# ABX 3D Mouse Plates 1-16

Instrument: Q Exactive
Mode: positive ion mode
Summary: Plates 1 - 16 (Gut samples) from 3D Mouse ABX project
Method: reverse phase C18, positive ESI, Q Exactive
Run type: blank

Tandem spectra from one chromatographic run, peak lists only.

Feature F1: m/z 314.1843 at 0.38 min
{314.1849, 100} {70.0656, 15} {129.1031, 10} {121.0654, 10} {288.9895, 8} {150.0609, 7} {125.1180, 6} {65.0508, 6}

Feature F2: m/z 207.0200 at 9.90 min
{115.9644, 100} {133.9750, 33} {184.0022, 12} {165.1138, 5} {116.9722, 4} {165.9918, 3} {142.8981, 2} {52.9027, 2}

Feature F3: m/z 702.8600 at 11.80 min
{184.0736, 100} {226.9523, 81} {158.9648, 42} {90.9768, 36} {86.0966, 15} {362.9282, 8} {625.3068, 6} {680.8989, 5} {602.8298, 4} {138.0560, 4}
